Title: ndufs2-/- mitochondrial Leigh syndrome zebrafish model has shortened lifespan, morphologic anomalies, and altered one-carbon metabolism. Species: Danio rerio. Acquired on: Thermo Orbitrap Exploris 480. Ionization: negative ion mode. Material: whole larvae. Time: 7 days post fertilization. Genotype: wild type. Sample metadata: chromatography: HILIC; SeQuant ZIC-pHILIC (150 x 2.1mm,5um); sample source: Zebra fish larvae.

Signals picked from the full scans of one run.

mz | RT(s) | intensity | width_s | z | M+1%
204.060 | 444 | 3.8e7 | 6 | - | -
245.044 | 444 | 7.3e6 | 9 | 1 | 5
135.030 | 444 | 5.6e6 | 9 | - | -
156.044 | 444 | 4.3e6 | 7 | - | -
168.018 | 444 | 4.0e6 | 11 | 1 | 7
88.041 | 445 | 7.2e7 | 6 | 1 | 4
166.039 | 445 | 6.6e6 | 10 | - | -
297.109 | 445 | 4.1e6 | 10 | 1 | 10
168.036 | 445 | 2.4e6 | 7 | - | -
390.110 | 445 | 2.4e6 | 14 | 1 | 17
130.062 | 447 | 6.0e7 | 9 | 1 | 4
414.110 | 447 | 2.4e7 | 6 | - | -
332.117 | 447 | 1.5e7 | 10 | 1 | 11
391.106 | 447 | 1.2e7 | 11 | 1 | 15
242.080 | 447 | 1.2e7 | 10 | 1 | 7
347.080 | 447 | 5.6e6 | 6 | - | -
292.073 | 447 | 4.3e6 | 10 | 1 | 10
112.052 | 447 | 4.1e6 | 11 | - | -
331.120 | 447 | 3.6e6 | 17 | 1 | 24
316.117 | 447 | 3.2e6 | 10 | 1 | 11
158.041 | 447 | 2.4e6 | 11 | - | -
690.318 | 447 | 2.3e6 | 9 | 1 | 25
171.030 | 448 | 3.9e7 | 7 | - | -
154.063 | 448 | 3.6e7 | 6 | - | -
99.009 | 448 | 1.6e7 | 6 | - | -
203.053 | 448 | 8.8e6 | 6 | - | -
180.088 | 449 | 2.5e7 | 11 | 1 | 7
178.037 | 449 | 1.2e7 | 6 | - | -
217.030 | 449 | 5.7e6 | 11 | - | -
256.237 | 449 | 2.8e6 | 56 | - | -
203.051 | 449 | 2.3e6 | 7 | - | -
88.041 | 451 | 8.5e7 | 10 | - | -
154.063 | 451 | 8.3e7 | 6 | 1 | 7
89.025 | 451 | 4.8e6 | 33 | - | -
127.040 | 451 | 3.7e6 | 11 | - | -
124.008 | 451 | 2.5e6 | 6 | - | -
239.033 | 451 | 2.5e6 | 14 | - | -
203.056 | 452 | 1.6e9 | 7 | 1 | 0
204.060 | 452 | 1.5e8 | 11 | 1 | 13
99.009 | 452 | 2.1e7 | 7 | 1 | 4
178.037 | 452 | 1.9e7 | 6 | 1 | 7
185.046 | 452 | 1.4e7 | 11 | 1 | 10
155.035 | 452 | 7.5e6 | 11 | 1 | 8
165.041 | 452 | 5.5e6 | 10 | - | -
153.020 | 452 | 4.4e6 | 13 | 1 | 8
188.033 | 452 | 4.4e6 | 11 | - | -
129.020 | 452 | 4.2e6 | 11 | - | -
113.025 | 452 | 2.8e6 | 11 | - | -
171.030 | 454 | 6.2e7 | 6 | 1 | 7
332.117 | 454 | 9.7e6 | 17 | - | -
449.076 | 454 | 7.7e6 | 13 | 1 | 15
118.051 | 454 | 7.5e6 | 6 | 1 | 6
274.070 | 454 | 2.7e6 | 9 | - | -
97.030 | 454 | 2.2e6 | 11 | - | -
203.056 | 455 | 1.7e9 | 13 | 1 | 0
415.106 | 455 | 1.6e8 | 16 | 1 | 0
414.110 | 455 | 4.4e7 | 11 | 1 | 14
249.022 | 455 | 5.7e6 | 4 | - | -
124.008 | 457 | 1.0e8 | 4 | 1 | 0
292.036 | 457 | 3.8e6 | 14 | - | -
96.970 | 457 | 3.2e6 | 18 | - | -
226.997 | 458 | 1.9e7 | 6 | - | -
308.099 | 458 | 6.7e6 | 8 | 1 | 15
271.005 | 458 | 5.4e6 | 11 | - | -
284.268 | 458 | 2.9e6 | 26 | - | -
288.121 | 458 | 2.3e6 | 10 | - | -
249.023 | 459 | 2.7e7 | 7 | 1 | 4
499.052 | 459 | 5.6e6 | 7 | - | -
125.011 | 459 | 4.3e6 | 10 | - | -
108.013 | 459 | 3.6e6 | 10 | - | -
165.020 | 459 | 2.8e6 | 18 | - | -
624.067 | 459 | 2.5e6 | 7 | - | -
749.082 | 459 | 2.2e6 | 7 | - | -
124.008 | 461 | 1.8e8 | 6 | 1 | 0
146.065 | 462 | 2.4e6 | 4 | - | -
124.008 | 464 | 1.5e8 | 6 | - | -
127.052 | 464 | 5.6e6 | 4 | 1 | 12
145.062 | 465 | 1.3e8 | 4 | 1 | 0
208.986 | 465 | 5.0e6 | 6 | - | -
787.118 | 465 | 4.8e6 | 10 | 1 | 27
128.010 | 465 | 4.5e6 | 9 | - | -
248.974 | 465 | 4.2e6 | 27 | - | -
155.002 | 465 | 2.6e6 | 56 | - | -
466.124 | 465 | 2.4e6 | 10 | 1 | 12
145.062 | 467 | 1.8e8 | 6 | 1 | 0
203.056 | 467 | 1.1e8 | 9 | - | -
124.008 | 467 | 4.5e7 | 6 | - | -
127.052 | 467 | 1.1e7 | 6 | 1 | 6
146.066 | 467 | 1.0e7 | 6 | 1 | 3
540.055 | 468 | 3.1e7 | 10 | 1 | 16
662.103 | 468 | 1.2e7 | 10 | 1 | 20
102.056 | 468 | 4.9e6 | 4 | 1 | 10
131.046 | 469 | 3.9e6 | 4 | - | -
145.062 | 471 | 7.7e7 | 9 | - | -
226.997 | 471 | 2.5e7 | 17 | - | -
89.025 | 471 | 3.9e6 | 20 | - | -
102.056 | 472 | 9.4e6 | 7 | 1 | 5
256.237 | 472 | 3.2e6 | 36 | - | -
171.030 | 472 | 2.5e6 | 6 | - | -
175.025 | 474 | 1.4e7 | 4 | - | -
